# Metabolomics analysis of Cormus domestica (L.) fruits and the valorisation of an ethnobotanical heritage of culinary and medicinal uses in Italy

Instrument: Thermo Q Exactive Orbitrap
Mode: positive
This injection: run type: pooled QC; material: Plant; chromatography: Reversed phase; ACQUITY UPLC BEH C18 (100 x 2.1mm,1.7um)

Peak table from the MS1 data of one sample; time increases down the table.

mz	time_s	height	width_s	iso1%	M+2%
463.2577	596	2.0e6	2	39	-
320.2557	596	1.8e6	2	-	-
460.7804	596	1.4e6	2	42	-
313.2733	596	1.3e6	3	-	-
162.9915	596	1.2e6	11	-	-
112.3204	596	1.2e6	2	-	-
509.2871	597	4.3e6	2	26	-
279.2316	597	2.7e6	2	18	-
511.2574	597	2.1e6	2	34	-
485.2718	597	1.4e6	2	45	-
233.1295	597	1.3e6	1	-	-
516.3887	597	3.6e6	2	33	-
322.2713	597	2.2e6	2	-	-
502.3728	597	1.9e6	2	-	-
474.3418	597	1.5e6	2	-	-
255.1425	597	7.5e6	2	24	-
553.3132	597	5.8e6	2	32	-
560.4146	597	3.1e6	2	33	-
123.3269	597	1.2e6	2	-	-
277.1557	598	9.9e6	2	35	-
546.3988	598	1.5e6	2	-	-
555.2837	598	1.3e6	2	-	-
511.3382	598	1.2e6	2	-	-
597.3391	598	6.7e6	2	34	12
604.4406	598	2.2e6	2	35	-
590.4246	598	1.1e6	3	-	-
692.4942	598	1.1e6	3	-	-
641.3650	598	6.0e6	2	33	-
648.4673	598	2.0e6	2	38	-
313.1930	598	1.8e6	2	-	-
291.1801	598	1.3e6	2	-	-
693.3800	598	1.2e6	2	-	-
311.1522	598	1.2e6	2	-	-
643.3361	598	1.1e6	2	-	-
649.3529	598	1.0e6	2	-	-
321.1818	599	1.0e7	3	35	-
343.1948	599	7.8e6	3	46	-
685.3916	599	5.1e6	3	37	11
324.2528	599	4.7e6	2	17	-
107.0489	599	4.3e6	2	-	-
344.3155	599	2.9e6	2	-	-
606.4193	599	2.5e6	2	-	-
195.1014	599	2.2e6	2	-	-
251.1638	599	1.8e6	3	-	-
737.4059	599	1.6e6	2	-	-
355.1780	599	1.5e6	2	-	-
149.0594	599	1.3e6	2	-	-
335.2060	599	1.2e6	3	-	-
73.9396	599	1.1e6	2	-	-
74.3787	599	4.6e6	3	-	-
74.3774	599	3.3e6	3	-	-
73.8281	599	2.9e6	2	-	-
73.8268	599	2.3e6	3	-	-
650.4462	599	2.1e6	2	-	-
781.4315	599	1.7e6	3	-	-
78.7199	599	1.7e6	3	-	-
74.4902	599	1.6e6	3	-	-
78.7185	599	1.4e6	3	-	-
333.1649	599	1.4e6	2	-	-
357.2191	599	1.3e6	2	-	-
74.4889	599	1.2e6	3	-	-
79.3820	599	1.2e6	3	-	-
779.5140	599	8.2e6	2	40	10
365.2079	599	6.9e6	3	46	-
387.2210	599	5.1e6	2	43	-
409.2340	599	4.2e6	2	40	-
729.4178	599	3.3e6	3	47	20
79.2705	599	2.9e6	3	-	-
79.2691	599	2.5e6	3	-	-
773.4435	599	2.2e6	3	48	-
442.8001	599	1.8e6	3	53	-
84.1624	599	1.7e6	2	-	-
84.1608	599	1.5e6	2	-	-
377.1910	599	1.1e6	2	-	-
401.2521	599	1.1e6	3	-	-
83.6117	599	1.0e6	2	-	-
889.5481	600	6.4e6	3	41	17
823.5400	600	3.9e6	2	51	-
79.0752	600	3.5e6	10	-	-
468.2496	600	1.9e6	3	-	-
486.8262	600	1.5e6	3	65	-
867.5667	600	1.4e6	2	-	-
817.4702	600	1.3e6	3	43	-
421.2155	600	1.3e6	3	53	-
825.4580	600	1.1e6	2	-	-
378.2243	600	1.1e6	2	-	-
840.5666	600	1.0e7	3	47	15
445.2779	600	5.8e6	3	52	-
402.3572	600	5.0e6	3	24	-
423.2648	600	4.6e6	3	40	-
467.2910	600	4.2e6	2	51	-
884.5929	600	3.8e6	3	53	16
489.3037	600	2.4e6	2	61	-
464.8131	600	2.2e6	2	65	-
431.2475	600	2.2e6	3	58	-
933.5743	600	2.1e6	2	52	-
293.2084	600	2.0e6	3	-	-
443.2283	600	1.7e6	2	-	-
483.3805	600	1.5e6	3	49	-
453.2605	600	1.5e6	2	48	-
511.3175	600	1.2e6	2	60	-
465.2412	600	1.2e6	3	49	-
497.8172	600	8.9e6	2	53	-
429.3003	600	6.2e6	3	48	-
451.3135	600	5.4e6	3	47	-
473.3264	600	4.1e6	2	42	-
407.2873	600	3.8e6	3	45	-
928.6189	600	1.4e6	3	52	-
495.8414	600	1.3e6	3	-	-
455.3513	600	1.3e6	4	35	-
508.8397	600	1.0e6	2	-	-
522.3080	600	5.3e6	2	51	-
519.8303	600	4.0e6	3	69	-
544.3209	600	2.4e6	2	58	-
446.2363	600	2.0e6	3	41	-
541.8437	600	1.9e6	3	68	-
424.2235	600	1.8e6	3	-	-
280.2632	600	1.7e6	4	-	-
490.2624	600	1.4e6	3	43	-
566.3342	601	1.1e6	2	-	-
298.2739	601	1.1e6	3	-	-
517.3520	601	1.1e6	2	55	-
360.3620	601	1.0e7	3	29	-
405.2606	601	6.3e6	2	-	-
320.2557	601	5.2e6	2	21	-
373.1616	601	1.3e6	3	-	-
467.3490	601	1.2e6	2	31	-
400.3054	601	1.1e6	2	-	-
322.2712	601	2.4e6	2	-	-
249.1821	601	1.8e6	2	-	-
481.3645	601	1.0e6	2	-	-
279.1927	601	1.0e6	3	-	-
444.3314	602	2.5e6	3	23	-
319.2240	602	2.8e6	4	20	-
297.2410	602	1.7e6	9	-	-
473.3618	602	1.4e6	3	-	-
162.9914	602	1.1e6	3	-	-
331.2603	603	1.1e6	2	-	-
250.2137	603	2.0e6	2	-	-
283.2240	603	1.7e6	4	-	-
228.2318	604	3.2e6	2	14	-
274.2138	604	2.1e6	6	18	-
252.2318	605	1.1e6	7	-	-
391.3176	605	4.7e6	3	27	-
307.2240	605	2.0e6	7	18	-
353.2657	606	3.3e6	3	19	-
104.1068	606	2.0e6	3	-	-
493.3281	606	1.2e6	3	34	-
337.2344	606	1.1e6	5	-	-
262.2138	606	2.2e6	2	-	-
307.2603	606	2.0e6	3	19	-
240.2317	606	1.8e6	2	-	-
483.3802	606	6.4e6	3	34	6
473.3619	607	5.9e6	2	31	5
311.2941	607	5.1e6	2	19	-
419.3126	607	2.5e6	3	25	-
162.9914	607	1.1e6	4	-	-
355.1521	607	1.1e6	4	-	-
321.2397	608	7.0e6	3	18	-
313.2733	608	2.3e6	3	24	-
299.2578	608	1.6e6	3	20	-
293.2084	608	1.7e6	3	19	-
675.4701	609	3.9e6	2	45	11
228.2319	609	3.4e6	2	14	-
250.2138	609	2.7e6	2	14	-
389.3021	609	1.2e6	7	29	-
391.2450	610	1.9e6	2	26	-
331.2240	610	4.8e6	4	19	-
305.2107	610	1.5e6	2	-	-
140.0680	610	1.5e6	18	-	-
162.9914	610	1.1e6	4	-	-
473.3620	610	5.0e6	2	34	-
701.3711	610	2.1e6	2	37	-
309.2412	610	2.0e6	3	20	-
409.3459	610	1.9e6	2	31	-
309.2761	610	1.5e6	3	-	-
335.2916	610	1.5e6	3	25	-
207.1740	610	1.4e6	3	-	-
589.3407	610	1.3e6	2	38	-
365.1931	610	1.1e6	2	-	-
295.2242	610	1.1e6	5	-	-
437.3408	611	3.6e6	2	31	-
358.3675	611	1.7e6	3	24	-
312.3621	612	4.8e6	3	26	-
477.3334	612	5.2e6	2	37	-
427.2449	612	1.6e6	2	26	-
235.2052	612	1.1e6	4	-	-
323.2553	612	6.9e6	3	21	-
333.2396	612	4.0e6	3	22	-
283.2629	612	2.7e6	3	20	-
371.1622	613	2.2e6	10	17	-
293.2466	613	1.5e6	4	20	-
312.1842	613	3.8e6	2	15	-
477.4385	613	2.8e6	2	35	-
227.1249	613	1.3e6	43	-	-
266.1877	613	1.1e6	2	-	-
483.3804	613	1.1e6	4	-	-
455.4565	613	1.1e6	2	-	-
307.2604	613	2.0e6	3	20	-
325.2346	613	1.1e6	2	-	-
722.5688	613	1.0e6	2	-	-
473.3620	614	8.0e6	2	33	-
589.3406	614	1.3e6	2	46	-
395.3129	614	1.0e6	2	-	-
352.2453	614	1.1e6	2	-	-
314.3415	614	1.3e6	3	-	-
316.2035	615	3.3e6	5	26	-
407.3127	615	3.1e6	5	28	-
261.2211	615	2.6e6	4	21	-
323.3054	615	2.0e6	4	19	-
362.1999	615	1.8e6	4	19	-
520.3392	615	2.0e6	2	34	-
240.2318	615	1.9e6	2	-	-
337.2346	615	1.9e6	3	-	-
262.2139	615	1.6e6	2	-	-
542.3212	615	1.4e6	2	34	-
104.1068	615	2.9e6	2	-	-
363.2865	616	7.2e6	3	24	-
659.4751	616	5.3e6	2	44	12
297.2398	616	4.0e6	5	17	-
384.1930	616	3.6e6	2	27	-
369.3835	616	2.1e6	2	24	-
637.4931	616	1.9e6	2	44	-
355.3203	616	1.2e6	3	-	-
341.3047	616	1.2e6	3	-	-
250.0859	616	1.1e6	2	-	-
478.2924	616	4.3e6	2	30	-
500.2742	616	2.5e6	2	23	-
258.6232	616	1.2e6	2	-	-
293.2085	616	2.1e6	2	14	-
437.3408	617	2.7e6	5	41	-
149.0230	617	1.9e6	20	-	-
500.4093	617	1.3e6	3	33	-
365.2659	617	9.5e6	3	22	-
455.3514	617	6.6e6	2	31	-
247.1690	617	2.3e6	2	-	-
207.1741	617	2.2e6	2	-	-
514.4250	617	1.6e6	3	30	-
343.2840	617	1.4e6	2	-	-
754.5739	617	1.3e6	3	70	-
493.3078	617	1.1e6	3	38	-
263.1980	617	1.0e6	2	-	-
931.6775	617	1.0e6	2	77	-
341.2659	617	7.4e6	4	21	-
430.3886	617	3.5e6	3	24	-
403.3178	618	4.8e6	3	27	-
142.0347	618	2.3e6	231	-	-
385.2920	618	9.7e6	4	22	3
257.1895	618	1.7e6	3	-	-
141.9584	618	1.5e6	7	-	-
381.3361	618	1.2e6	3	-	-
380.3366	618	1.9e6	4	-	-
375.2502	618	1.5e6	2	-	-
162.9915	618	1.4e6	9	-	-
473.3443	619	7.1e6	4	30	-
468.3889	619	3.2e6	3	25	-
467.3490	619	1.6e6	3	32	-
512.4152	619	2.7e6	4	32	-
424.3628	619	2.4e6	3	-	-
556.4412	619	2.1e6	5	32	-
600.4673	619	1.3e6	5	37	-
483.3804	619	2.0e6	2	34	-
285.2900	619	1.8e6	2	-	-
352.2454	619	1.1e6	2	-	-
507.4879	620	8.8e6	2	38	7
237.2210	620	5.5e6	2	14	-
292.2033	620	5.4e6	3	-	-
299.3053	620	5.2e6	2	21	-
344.2168	620	4.9e6	2	21	-
362.1663	620	4.7e6	2	19	53
517.3704	620	4.2e6	4	31	-
561.3963	620	3.3e6	4	28	-
605.4226	620	2.1e6	5	-	-
219.2103	620	1.8e6	2	-	-
354.1720	620	1.7e6	2	-	-
366.1617	620	1.7e6	2	-	-
322.2225	620	1.7e6	2	-	-
406.1873	620	1.6e6	2	-	-
649.4488	620	1.4e6	4	35	-
354.2485	620	1.2e6	2	-	-
323.2185	620	1.1e6	4	-	-
610.3089	620	2.2e6	2	25	-
287.6325	620	1.1e6	2	-	-
279.6467	621	8.1e6	2	28	-
291.6300	621	1.4e6	2	29	-
271.6578	621	1.3e6	3	-	-
604.2915	621	1.0e6	2	-	-
500.2742	621	5.1e6	2	28	-
258.6233	621	2.3e6	2	35	-
478.2924	622	1.0e7	2	26	4
302.2451	622	1.9e6	2	19	-
329.2447	622	1.9e6	2	16	-
280.2631	622	1.2e6	3	-	-
522.2562	622	1.2e6	2	-	-
313.1771	622	2.8e6	2	19	-
277.2136	622	1.7e6	3	-	-
179.0702	622	1.5e6	2	-	-
325.2346	622	2.8e6	2	16	-
326.2000	622	1.1e6	3	-	-
375.2501	623	2.1e6	2	28	-
162.9914	623	1.0e6	3	-	-
367.2815	623	8.0e6	4	20	-
253.2134	623	4.4e6	2	15	-
399.3577	623	1.2e6	2	-	-
421.3404	623	1.2e6	2	-	-
420.3313	623	1.1e6	2	-	-
171.1376	623	1.0e6	2	-	-
493.3283	624	3.8e6	2	36	-
539.3183	624	1.2e6	2	27	-
371.2189	624	1.1e6	2	-	-
374.3025	624	1.6e6	2	27	-
141.9583	625	1.3e6	3	-	-
162.9914	625	1.1e6	2	-	-
275.2579	625	2.5e6	2	-	-
629.4019	625	1.7e6	3	35	-
439.2662	625	1.6e6	2	28	-
377.3022	625	1.3e6	3	23	-
467.2980	625	2.5e6	2	36	-
295.2629	625	1.5e6	6	24	-
424.3627	626	2.1e6	2	22	-
468.3891	626	2.1e6	2	24	-
380.3365	626	1.8e6	2	-	-
319.2841	626	1.2e6	2	-	-
336.3104	626	1.1e6	2	-	-
429.3182	626	9.8e6	2	25	-
473.3444	626	7.0e6	2	23	-
465.2818	626	5.5e6	4	26	-
517.3703	626	4.6e6	2	23	-
561.3962	626	3.3e6	2	32	-
512.4151	626	2.2e6	2	30	-
605.4225	626	2.0e6	2	33	-
556.4413	626	1.6e6	2	40	-
649.4489	626	1.4e6	2	31	-
600.4675	626	1.3e6	2	30	-
677.3713	626	1.3e6	2	32	-
679.4174	626	1.0e6	2	44	-
361.2345	627	2.1e6	3	22	-
357.2033	627	4.0e6	3	23	-
346.2712	627	2.5e6	2	21	-
149.0230	627	1.9e6	17	-	-
141.9583	627	1.3e6	2	-	-
335.2210	627	1.3e6	3	-	-
267.2291	627	1.3e6	4	-	-
307.2256	627	1.2e6	4	-	-
315.2525	627	3.3e6	3	24	-
431.3490	628	1.0e6	4	-	-
318.2190	629	9.9e6	3	24	7
388.1820	629	6.0e6	2	20	47
245.2260	629	6.0e6	2	16	-
311.3055	629	4.1e6	2	27	-
348.2380	629	4.0e6	2	26	14
339.3368	629	3.5e6	2	24	-
432.2030	629	2.8e6	2	-	-
380.1873	629	2.7e6	2	17	42
392.1771	629	2.1e6	2	-	-
75.5601	629	2.0e6	2	-	-
198.1850	629	1.9e6	2	-	-
170.1536	629	1.6e6	2	-	-
156.1381	629	1.6e6	2	-	-
142.1224	629	1.5e6	2	-	-
210.1850	629	1.5e6	2	-	-
109.1010	629	1.4e6	3	-	-
196.1693	629	1.2e6	2	-	-
500.1907	629	1.1e6	2	-	-
70.0646	629	1.1e6	2	-	-
643.4719	629	1.1e6	1	-	-
224.2006	629	1.1e6	2	-	-
182.1537	629	1.0e6	2	-	-
299.2368	629	1.9e6	2	49	-
184.1693	629	1.9e6	2	-	-
438.2195	629	1.8e6	2	-	-
128.1067	629	1.4e6	2	-	-
350.3259	630	2.0e6	4	22	-
270.2791	630	1.1e6	2	-	-
394.3523	630	3.5e6	5	25	-
351.2501	630	2.2e6	2	21	-
151.0962	630	1.3e6	5	-	-
377.3256	630	2.3e6	4	20	-
663.4644	630	2.0e6	5	37	-
387.2529	630	1.4e6	5	-	-
162.9914	630	1.1e6	2	-	-
619.4383	631	3.2e6	5	32	-
277.2135	631	2.7e6	2	-	-
707.4905	631	1.3e6	5	-	-
409.2663	631	1.1e6	5	-	-
531.3860	631	7.1e6	5	27	-
575.4121	631	5.4e6	5	30	6
527.4342	631	1.2e6	5	-	-
267.6467	631	7.2e6	2	31	-
482.4046	631	3.9e6	5	29	-
433.3648	631	3.7e6	2	27	-
438.3785	631	3.3e6	5	-	-
586.3088	631	2.4e6	2	32	-
326.2453	631	1.4e6	8	-	-
580.2917	631	1.2e6	2	-	-
283.6597	631	1.1e6	2	-	-
476.2743	632	8.2e6	2	23	-
498.2562	632	1.6e6	2	24	-
246.6231	632	1.5e6	3	24	-
353.2296	632	1.4e6	2	-	-
